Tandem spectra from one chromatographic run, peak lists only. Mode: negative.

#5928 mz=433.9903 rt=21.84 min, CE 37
strong (>30%): 126.9053
weak (<5%): 306.0792

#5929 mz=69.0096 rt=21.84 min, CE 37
strong (>30%): 51.1995 53.6796 62.2452 69.0095

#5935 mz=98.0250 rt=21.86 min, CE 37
strong (>30%): 98.0251
medium (5-30%): 50.2515

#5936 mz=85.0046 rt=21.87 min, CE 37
strong (>30%): 85.0045
medium (5-30%): 73.0271

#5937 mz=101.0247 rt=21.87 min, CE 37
strong (>30%): 84.9514

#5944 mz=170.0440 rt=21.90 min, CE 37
strong (>30%): 102.0563
medium (5-30%): 51.2926 63.7616 71.5763 107.4953 164.0297

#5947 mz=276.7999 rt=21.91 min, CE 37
strong (>30%): 126.9053 276.8000

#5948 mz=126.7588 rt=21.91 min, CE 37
strong (>30%): 126.9054
weak (<5%): 127.0494

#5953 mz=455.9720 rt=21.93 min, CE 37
strong (>30%): 126.9056 328.0581
medium (5-30%): 63.9833 75.0093 83.1121 193.7855 331.9917 412.3596

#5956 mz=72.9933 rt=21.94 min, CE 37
strong (>30%): 50.7020 72.9932

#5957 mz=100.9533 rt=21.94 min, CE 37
strong (>30%): 84.9515

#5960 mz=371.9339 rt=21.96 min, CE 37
strong (>30%): 126.9053

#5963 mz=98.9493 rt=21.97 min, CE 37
strong (>30%): 98.9493
weak (<5%): 82.9543

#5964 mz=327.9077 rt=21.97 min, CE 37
strong (>30%): 126.9054
medium (5-30%): 181.0609 294.0721
weak (<5%): 128.0359 150.0174 167.0442 221.0565 238.0813 250.0825 253.0263

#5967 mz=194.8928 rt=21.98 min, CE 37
strong (>30%): 126.9054
weak (<5%): 194.8931

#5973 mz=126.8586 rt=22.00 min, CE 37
strong (>30%): 126.9053
weak (<5%): 127.0483

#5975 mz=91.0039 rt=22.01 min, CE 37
strong (>30%): 52.4493 53.5147 59.5315 61.8052 62.8917 63.7818 66.1956 70.9222 72.4101 78.5783

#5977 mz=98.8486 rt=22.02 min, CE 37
strong (>30%): 82.9545

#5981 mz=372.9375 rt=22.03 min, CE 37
strong (>30%): 126.9054
weak (<5%): 62.7366 74.3728 128.7479 241.4892

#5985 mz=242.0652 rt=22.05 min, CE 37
strong (>30%): 102.0563
medium (5-30%): 54.9105 76.0229 111.0368 150.0689 170.0442 174.0781 212.1920

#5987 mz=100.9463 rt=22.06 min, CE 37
strong (>30%): 100.9464
weak (<5%): 84.9515

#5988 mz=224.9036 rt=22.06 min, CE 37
strong (>30%): 126.9054
weak (<5%): 100.9465

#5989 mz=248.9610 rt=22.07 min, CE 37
strong (>30%): 98.9494
medium (5-30%): 112.9859 126.9053

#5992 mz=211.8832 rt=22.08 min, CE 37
strong (>30%): 126.9055
weak (<5%): 61.9882 86.9775 211.8837

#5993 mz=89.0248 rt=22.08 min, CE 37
strong (>30%): 52.5703 60.1607 84.8560 89.0249

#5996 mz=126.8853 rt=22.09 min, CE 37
strong (>30%): 126.9054
weak (<5%): 127.0490

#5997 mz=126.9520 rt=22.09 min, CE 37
strong (>30%): 126.9054
weak (<5%): 127.0496

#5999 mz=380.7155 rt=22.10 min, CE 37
strong (>30%): 126.9054
medium (5-30%): 380.7157

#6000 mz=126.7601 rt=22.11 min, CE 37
strong (>30%): 126.9053
weak (<5%): 126.7564 127.0492

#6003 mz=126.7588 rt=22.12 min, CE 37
strong (>30%): 126.9053

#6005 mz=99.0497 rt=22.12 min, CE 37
strong (>30%): 82.9544

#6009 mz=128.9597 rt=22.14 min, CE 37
strong (>30%): 57.0758 64.2736 96.4314 101.7577

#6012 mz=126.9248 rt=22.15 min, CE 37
strong (>30%): 126.9054
weak (<5%): 127.0493

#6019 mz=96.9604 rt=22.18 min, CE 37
strong (>30%): 96.9604
medium (5-30%): 50.9170 56.5664 71.5875 71.5909
weak (<5%): 61.5285 65.7303 66.8379 70.9007

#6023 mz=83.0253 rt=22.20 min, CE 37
strong (>30%): 83.0253
medium (5-30%): 57.4621 72.4171 72.4205
weak (<5%): 57.3451 60.2373

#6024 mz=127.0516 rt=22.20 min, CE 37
strong (>30%): 126.9053

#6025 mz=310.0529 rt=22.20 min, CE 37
strong (>30%): 102.0561 126.9052 170.0437 174.0779
medium (5-30%): 148.9024 176.9354 195.9968

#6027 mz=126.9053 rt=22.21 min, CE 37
strong (>30%): 126.9054

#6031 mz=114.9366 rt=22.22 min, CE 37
strong (>30%): 114.9366
medium (5-30%): 53.5911 61.0582 71.3149 107.7698

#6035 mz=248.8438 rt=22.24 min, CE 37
strong (>30%): 98.9492
medium (5-30%): 112.9858 126.9052 248.8438

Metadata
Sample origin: Mus musculus
Instrument: Thermo Q Exactive Plus Orbitrap
Preparation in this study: Hepatocytes extracted on dry ice with 80:20 methanol:water, dried, reconstituted in acetonitrile:methanol:water; mixed mode HILICpak VT50 2D column, Q Exactive Plus, negative ESI, full MS 65-975 m/z.
Study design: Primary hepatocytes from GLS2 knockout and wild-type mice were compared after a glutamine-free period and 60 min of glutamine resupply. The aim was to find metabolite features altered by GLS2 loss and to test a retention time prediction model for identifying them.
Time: 60 min after glutamine
Genotype: wild type
Material: primary hepatocytes
Treatment: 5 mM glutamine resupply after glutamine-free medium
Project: GLS2KO vs WT mouse hepatocytes
